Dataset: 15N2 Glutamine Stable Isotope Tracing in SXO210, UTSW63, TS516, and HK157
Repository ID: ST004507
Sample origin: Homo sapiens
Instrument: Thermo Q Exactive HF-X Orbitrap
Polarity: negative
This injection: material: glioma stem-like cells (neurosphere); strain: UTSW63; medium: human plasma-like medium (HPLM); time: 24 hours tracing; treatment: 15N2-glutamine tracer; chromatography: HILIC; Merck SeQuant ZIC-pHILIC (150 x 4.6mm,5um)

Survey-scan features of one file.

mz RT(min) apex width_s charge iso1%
134.973 2.96 3.6e5 110 - -
110.024 2.96 4.2e4 29 - -
115.040 2.98 3.7e5 22 - -
160.015 2.98 2.0e5 12 - -
130.957 2.98 5.8e4 87 - -
141.937 2.98 4.7e4 36 - -
102.064 3.00 1.6e5 156 - -
194.940 3.00 1.3e5 70 - -
168.985 3.00 7.9e4 39 - -
223.031 3.00 6.5e4 47 - -
223.099 3.00 5.0e4 23 - -
141.048 3.00 4.5e4 53 - -
393.060 3.00 4.1e4 23 - -
221.082 3.00 3.4e4 12 - -
209.023 3.00 3.4e4 8 - -
353.049 3.02 5.9e5 29 - -
173.957 3.02 2.2e5 81 - -
200.912 3.02 1.0e5 131 - -
117.955 3.02 4.1e4 12 - -
251.032 3.04 2.3e5 183 - -
157.989 3.04 1.1e5 71 - -
246.057 3.04 7.3e4 106 - -
182.988 3.04 6.8e4 68 - -
77.969 3.04 6.5e4 33 - -
273.076 3.04 6.1e4 59 - -
136.012 3.04 4.2e4 16 - -
279.233 3.04 3.8e4 23 - -
218.030 3.04 3.6e4 27 - -
212.016 3.06 1.4e5 14 - -
194.937 3.06 9.2e4 119 - -
137.991 3.06 8.7e4 110 - -
137.996 3.06 7.6e4 60 - -
230.916 3.06 4.1e4 12 - -
170.019 3.06 4.0e4 19 - -
116.080 3.06 3.9e4 25 - -
156.994 3.06 3.4e4 37 - -
241.010 3.06 3.0e4 8 - -
156.005 3.08 8.1e4 12 - -
152.986 3.08 5.9e4 14 - -
110.899 3.08 5.9e4 75 - -
101.042 3.08 5.3e4 28 - -
168.050 3.08 5.0e4 73 - -
375.031 3.08 4.4e4 32 - -
143.991 3.08 4.4e4 57 - -
164.978 3.08 3.7e4 18 - -
120.977 3.08 3.6e4 15 - -
185.947 3.08 3.1e4 55 - -
138.987 3.10 2.5e5 125 - -
160.015 3.10 2.0e5 18 - -
94.963 3.10 1.9e5 8 - -
354.052 3.10 1.4e5 27 - -
291.200 3.10 6.1e4 36 - -
266.151 3.10 4.9e4 44 - -
222.053 3.10 4.3e4 6 - -
250.906 3.10 4.2e4 13 - -
158.126 3.10 4.2e4 41 - -
122.967 3.10 4.1e4 43 - -
133.999 3.10 4.1e4 12 - -
174.921 3.10 3.7e4 23 - -
140.971 3.10 3.6e4 30 - -
144.975 3.10 3.6e4 23 - -
154.947 3.12 4.8e5 80 - -
167.993 3.12 1.5e5 22 - -
241.217 3.12 6.5e4 74 - -
159.031 3.12 6.4e4 32 - -
222.975 3.12 6.1e4 63 - -
241.072 3.12 4.7e4 11 - -
203.021 3.12 4.6e4 58 - -
222.015 3.12 4.2e4 9 - -
204.970 3.12 4.1e4 20 - -
236.078 3.12 4.0e4 25 - -
112.040 3.12 3.9e4 5 - -
76.957 3.12 3.0e4 34 - -
300.027 3.12 3.0e4 13 - -
293.175 3.14 1.5e5 69 1 25
156.955 3.14 1.1e5 63 - -
139.975 3.14 5.6e4 35 - -
136.969 3.14 4.7e4 28 - -
260.879 3.14 4.7e4 76 - -
179.056 3.14 4.5e4 34 - -
132.946 3.14 4.5e4 25 - -
207.945 3.14 3.5e4 7 - -
236.105 3.16 6.3e4 44 - -
116.962 3.16 6.0e4 37 - -
78.967 3.16 5.5e4 19 - -
160.999 3.16 5.1e4 107 - -
180.926 3.16 4.8e4 35 - -
305.215 3.16 4.6e4 40 - -
269.248 3.16 4.3e4 87 - -
298.156 3.16 4.2e4 35 - -
212.038 3.16 3.8e4 84 - -
127.003 3.18 9.4e4 81 - -
181.009 3.18 5.3e4 84 - -
192.903 3.18 5.2e4 43 - -
238.900 3.18 4.6e4 37 - -
185.118 3.18 3.8e4 9 - -
261.016 3.18 3.6e4 32 - -
115.920 3.18 3.4e4 9 - -
96.977 3.20 3.1e5 39 - -
204.913 3.20 1.6e5 96 - -
212.078 3.20 1.6e5 21 - -
136.044 3.20 7.2e4 22 - -
244.982 3.20 6.0e4 37 - -
139.015 3.20 5.3e4 42 - -
170.997 3.20 4.8e4 32 - -
76.982 3.20 3.8e4 50 - -
305.864 3.20 3.2e4 6 - -
94.925 3.22 1.2e5 125 - -
270.935 3.22 8.6e4 77 - -
170.910 3.22 4.5e4 50 - -
289.011 3.22 4.2e4 77 - -
278.845 3.22 3.9e4 85 - -
141.013 3.22 3.9e4 15 - -
134.996 3.24 8.7e4 49 - -
131.071 3.24 3.6e4 14 - -
214.866 3.24 3.4e4 23 - -
213.018 3.26 2.5e5 74 - -
125.025 3.26 2.4e5 21 - -
94.998 3.26 1.9e5 13 - -
258.921 3.26 9.5e4 180 - -
169.030 3.26 9.1e4 23 - -
73.041 3.26 6.8e4 21 - -
109.025 3.26 6.3e4 22 - -
185.057 3.26 6.2e4 23 - -
233.924 3.26 4.9e4 44 - -
248.057 3.26 4.9e4 51 - -
254.874 3.26 4.6e4 88 - -
310.902 3.26 4.6e4 56 - -
137.035 3.26 4.3e4 16 - -
314.927 3.26 4.2e4 43 - -
136.994 3.26 3.4e4 26 - -
113.061 3.26 3.0e4 9 - -
196.064 3.27 2.6e5 20 - -
136.943 3.27 2.5e5 50 - -
152.939 3.27 1.2e5 63 - -
254.906 3.27 6.7e4 41 - -
168.993 3.27 4.5e4 8 - -
212.874 3.27 4.2e4 21 - -
243.016 3.27 3.7e4 66 - -
236.078 3.27 3.7e4 16 - -
201.113 3.27 3.4e4 13 - -
145.999 3.29 1.6e5 84 - -
277.184 3.29 6.7e4 59 - -
232.979 3.29 6.4e4 48 - -
137.012 3.29 6.0e4 99 - -
144.002 3.29 5.1e4 23 - -
114.980 3.29 4.3e4 26 - -
192.005 3.29 4.3e4 27 - -
197.958 3.29 3.9e4 19 - -
138.944 3.29 3.5e4 12 - -
210.913 3.31 2.0e5 106 - -
163.015 3.31 5.5e4 111 - -
384.834 3.31 4.1e4 11 - -
222.976 3.31 4.1e4 11 - -
163.972 3.31 4.1e4 15 - -
177.983 3.31 3.7e4 23 - -
154.966 3.31 3.7e4 13 - -
159.066 3.31 3.5e4 11 - -
231.974 3.33 1.1e5 16 - -
196.900 3.33 7.1e4 93 - -
167.009 3.33 7.1e4 76 - -
125.006 3.33 4.4e4 20 - -
151.040 3.33 4.4e4 23 - -
529.462 3.33 4.1e4 14 - -
96.977 3.35 2.7e5 7 - -
198.954 3.35 1.5e5 36 - -
327.181 3.35 8.7e4 100 - -
174.964 3.35 6.4e4 23 - -
109.026 3.35 6.2e4 26 - -
139.978 3.35 6.1e4 83 - -
199.134 3.35 4.8e4 12 - -
185.005 3.35 3.7e4 14 - -
742.539 3.35 3.1e4 8 - -
96.985 3.37 7.9e4 78 - -
223.099 3.37 5.3e4 25 - -
154.087 3.37 4.9e4 14 - -
141.048 3.37 4.7e4 46 - -
232.924 3.39 2.6e5 51 - -
167.020 3.39 1.7e5 21 - -
244.905 3.39 6.1e4 69 - -
385.110 3.39 5.8e4 72 - -
167.057 3.39 5.7e4 71 - -
360.239 3.39 5.2e4 52 - -
118.969 3.39 5.1e4 18 - -
271.105 3.39 4.5e4 23 - -
221.082 3.39 3.9e4 47 - -
305.033 3.39 3.8e4 95 - -
89.043 3.39 3.7e4 16 - -
186.041 3.39 3.5e4 43 - -
164.984 3.39 3.4e4 13 - -
254.961 3.41 1.2e5 68 - -
166.016 3.41 7.9e4 26 - -
214.028 3.41 5.3e4 101 - -
887.565 3.41 5.1e4 46 - -
225.007 3.41 5.0e4 20 - -
185.998 3.41 4.9e4 67 - -
83.025 3.41 4.6e4 25 - -
157.006 3.41 4.4e4 29 - -
223.919 3.41 4.4e4 57 - -
142.996 3.41 3.5e4 8 - -
